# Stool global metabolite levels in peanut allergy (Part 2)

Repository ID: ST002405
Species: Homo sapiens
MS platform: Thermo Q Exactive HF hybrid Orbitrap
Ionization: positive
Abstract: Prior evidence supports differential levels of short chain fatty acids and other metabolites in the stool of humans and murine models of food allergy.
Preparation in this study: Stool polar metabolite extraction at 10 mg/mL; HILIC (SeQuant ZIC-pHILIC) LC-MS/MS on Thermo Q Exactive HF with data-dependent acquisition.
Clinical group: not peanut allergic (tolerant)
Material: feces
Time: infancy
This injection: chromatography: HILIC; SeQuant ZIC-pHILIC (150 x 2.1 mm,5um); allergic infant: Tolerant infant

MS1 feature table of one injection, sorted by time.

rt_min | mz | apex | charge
3.11 | 206.0672 | 1.9e5 | -
3.11 | 243.1272 | 1.5e5 | -
3.11 | 358.2688 | 1.2e5 | -
3.11 | 234.1707 | 1.1e5 | -
3.11 | 237.1488 | 9.7e4 | -
3.13 | 387.1820 | 4.0e5 | -
3.13 | 330.3010 | 3.8e5 | -
3.13 | 322.2753 | 2.4e5 | -
3.13 | 293.2113 | 2.4e5 | -
3.13 | 302.1973 | 2.2e5 | -
3.13 | 243.1283 | 2.0e5 | -
3.13 | 271.0607 | 1.7e5 | -
3.13 | 426.3561 | 1.7e5 | -
3.13 | 256.1706 | 1.7e5 | -
3.13 | 370.2064 | 1.6e5 | -
3.13 | 223.1695 | 1.6e5 | -
3.13 | 215.1646 | 1.5e5 | -
3.13 | 261.1703 | 1.4e5 | -
3.13 | 181.1227 | 1.4e5 | -
3.13 | 228.1962 | 1.3e5 | -
3.13 | 217.1436 | 1.3e5 | -
3.13 | 245.1871 | 1.3e5 | -
3.13 | 284.1850 | 1.3e5 | -
3.13 | 378.2406 | 1.3e5 | -
3.13 | 358.2718 | 1.2e5 | -
3.13 | 264.1811 | 1.1e5 | -
3.13 | 326.2331 | 1.1e5 | -
3.13 | 320.2427 | 1.0e5 | -
3.13 | 512.3621 | 9.7e4 | -
3.16 | 203.1218 | 3.1e5 | -
3.16 | 398.2767 | 1.8e5 | -
3.16 | 398.2737 | 1.8e5 | -
3.16 | 356.2789 | 1.7e5 | -
3.16 | 468.3329 | 1.7e5 | -
3.16 | 448.2753 | 1.6e5 | -
3.16 | 370.2032 | 1.6e5 | -
3.16 | 375.1097 | 1.4e5 | -
3.16 | 207.1596 | 1.1e5 | -
3.18 | 194.1181 | 3.8e5 | -
3.18 | 277.2175 | 2.0e5 | -
3.18 | 534.3457 | 1.9e5 | 1
3.18 | 173.1177 | 1.9e5 | -
3.18 | 490.3253 | 1.8e5 | -
3.18 | 420.2304 | 1.7e5 | -
3.18 | 202.1230 | 1.5e5 | -
3.18 | 426.3602 | 1.5e5 | -
3.18 | 424.3400 | 1.4e5 | -
3.18 | 378.2375 | 1.3e5 | -
3.18 | 163.1123 | 1.2e5 | -
3.18 | 285.1688 | 1.1e5 | -
3.18 | 250.1649 | 1.0e5 | -
3.18 | 284.1864 | 9.8e4 | -
3.22 | 213.1495 | 4.2e5 | -
3.22 | 344.2545 | 2.8e5 | -
3.22 | 344.2559 | 2.8e5 | -
3.22 | 185.1177 | 2.2e5 | -
3.22 | 178.0359 | 2.2e5 | -
3.22 | 394.2243 | 2.0e5 | 1
3.22 | 490.3204 | 2.0e5 | -
3.22 | 319.1668 | 1.9e5 | -
3.22 | 480.3092 | 1.9e5 | -
3.22 | 420.2261 | 1.7e5 | -
3.22 | 363.1965 | 1.5e5 | -
3.22 | 424.3444 | 1.2e5 | -
3.22 | 165.1279 | 1.2e5 | -
3.22 | 372.2765 | 1.1e5 | -
3.22 | 171.1021 | 1.1e5 | -
3.22 | 88.0222 | 1.0e5 | -
3.22 | 652.4121 | 9.8e4 | -
3.24 | 216.1598 | 4.8e5 | -
3.24 | 211.1335 | 3.8e5 | -
3.24 | 394.2278 | 3.8e5 | 1
3.24 | 195.1384 | 3.3e5 | -
3.24 | 590.3037 | 2.6e5 | -
3.24 | 446.2939 | 2.1e5 | -
3.24 | 226.1800 | 2.0e5 | -
3.24 | 363.1934 | 1.8e5 | -
3.24 | 234.1162 | 1.8e5 | -
3.24 | 363.2183 | 1.6e5 | -
3.24 | 497.3459 | 1.5e5 | -
3.24 | 187.1445 | 1.4e5 | -
3.24 | 454.2914 | 1.2e5 | -
3.24 | 375.1059 | 1.1e5 | -
3.24 | 573.2286 | 1.1e5 | -
3.24 | 573.2221 | 1.1e5 | -
3.24 | 263.1849 | 1.0e5 | -
3.24 | 193.1227 | 9.8e4 | -
3.24 | 514.3752 | 9.7e4 | -
3.26 | 222.1126 | 2.5e5 | -
3.26 | 564.3584 | 2.4e5 | -
3.26 | 446.2982 | 1.9e5 | -
3.26 | 363.2214 | 1.7e5 | -
3.26 | 289.2123 | 1.3e5 | -
3.26 | 370.2571 | 1.2e5 | -
3.26 | 263.1865 | 1.2e5 | -
3.29 | 236.1284 | 3.2e5 | -
3.29 | 447.2619 | 2.1e5 | -
3.29 | 356.2806 | 1.8e5 | -
3.29 | 215.0964 | 1.6e5 | -
3.29 | 608.3865 | 1.3e5 | -
3.29 | 454.2952 | 1.2e5 | -
3.29 | 440.2755 | 1.0e5 | -
3.29 | 604.3532 | 9.8e4 | -
3.31 | 422.3127 | 3.7e5 | -
3.31 | 175.0903 | 2.6e5 | -
3.31 | 324.2908 | 2.3e5 | -
3.31 | 564.3626 | 1.9e5 | -
3.31 | 480.3057 | 1.8e5 | -
3.31 | 486.2688 | 1.5e5 | -
3.31 | 684.4225 | 1.3e5 | 1
3.31 | 244.1910 | 1.3e5 | -
3.31 | 606.3684 | 1.3e5 | 2
3.34 | 303.1701 | 5.3e5 | -
3.34 | 422.3099 | 4.7e5 | -
3.34 | 279.1704 | 4.0e5 | -
3.34 | 555.3128 | 3.7e5 | 1
3.34 | 520.3353 | 3.7e5 | -
3.34 | 340.2341 | 2.6e5 | -
3.34 | 484.3665 | 1.9e5 | -
3.34 | 388.2678 | 1.8e5 | -
3.34 | 321.1435 | 1.8e5 | -
3.34 | 447.2588 | 1.6e5 | -
3.34 | 201.0469 | 1.5e5 | -
3.34 | 402.2717 | 1.5e5 | -
3.34 | 368.2414 | 1.4e5 | -
3.34 | 497.3488 | 1.3e5 | -
3.34 | 370.2939 | 1.3e5 | -
3.34 | 560.3274 | 1.3e5 | -
3.34 | 221.1539 | 1.2e5 | -
3.34 | 370.2608 | 1.1e5 | -
3.34 | 479.3352 | 1.1e5 | -
3.34 | 516.2999 | 1.1e5 | -
3.34 | 514.3768 | 1.0e5 | -
3.34 | 767.4601 | 1.0e5 | -
3.34 | 273.1799 | 9.7e4 | -
3.37 | 476.3082 | 6.3e5 | -
3.37 | 555.3086 | 4.3e5 | 1
3.37 | 217.1549 | 4.2e5 | -
3.37 | 483.2531 | 3.9e5 | -
3.37 | 520.3318 | 3.4e5 | -
3.37 | 202.1441 | 3.1e5 | -
3.37 | 146.1179 | 2.3e5 | -
3.37 | 340.2316 | 2.2e5 | -
3.37 | 189.1125 | 2.2e5 | -
3.37 | 297.1703 | 1.9e5 | -
3.37 | 468.3664 | 1.8e5 | -
3.37 | 360.2366 | 1.7e5 | -
3.37 | 368.2452 | 1.6e5 | -
3.37 | 198.1492 | 1.6e5 | -
3.37 | 454.3553 | 1.5e5 | -
3.37 | 496.3376 | 1.4e5 | -
3.37 | 440.2789 | 1.3e5 | -
3.37 | 556.3109 | 1.2e5 | -
3.37 | 562.3414 | 1.2e5 | -
3.37 | 314.2165 | 1.2e5 | -
3.37 | 358.2421 | 1.2e5 | -
3.37 | 454.3916 | 1.2e5 | -
3.37 | 370.2972 | 1.2e5 | -
3.37 | 404.2623 | 1.1e5 | -
3.37 | 553.2921 | 1.1e5 | -
3.39 | 357.2790 | 4.1e5 | 1
3.39 | 330.2396 | 3.9e5 | -
3.39 | 797.4679 | 3.6e5 | 1
3.39 | 423.3605 | 3.4e5 | 1
3.39 | 335.1592 | 3.2e5 | -
3.39 | 531.3092 | 3.0e5 | 1
3.39 | 913.5158 | 2.9e5 | 1
3.39 | 149.1176 | 2.8e5 | -
3.39 | 468.3710 | 2.7e5 | -
3.39 | 319.1279 | 2.0e5 | -
3.39 | 319.1302 | 1.8e5 | -
3.39 | 152.1286 | 1.7e5 | -
3.39 | 232.1542 | 1.7e5 | -
3.39 | 459.2549 | 1.6e5 | -
3.39 | 345.0962 | 1.6e5 | -
3.39 | 482.3242 | 1.5e5 | -
3.39 | 454.3510 | 1.5e5 | -
3.39 | 540.3296 | 1.4e5 | -
3.39 | 243.1705 | 1.4e5 | -
3.39 | 193.1437 | 1.3e5 | -
3.39 | 247.1659 | 1.3e5 | -
3.39 | 495.3296 | 1.3e5 | -
3.39 | 453.3563 | 1.3e5 | -
3.39 | 615.3135 | 1.3e5 | -
3.39 | 160.1336 | 1.3e5 | -
3.39 | 484.3249 | 1.2e5 | -
3.39 | 215.1280 | 1.2e5 | -
3.39 | 454.3875 | 1.2e5 | -
3.39 | 333.1432 | 1.1e5 | -
3.39 | 368.2801 | 9.7e4 | -
3.42 | 179.0640 | 4.4e5 | -
3.42 | 470.3826 | 4.1e5 | 1
3.42 | 325.1252 | 3.6e5 | -
3.42 | 344.2431 | 3.2e5 | -
3.42 | 312.1440 | 2.3e5 | -
3.42 | 382.2581 | 2.1e5 | -
3.42 | 459.2502 | 1.8e5 | -
3.42 | 233.1500 | 1.6e5 | -
3.42 | 418.1882 | 1.6e5 | -
3.42 | 212.1284 | 1.5e5 | -
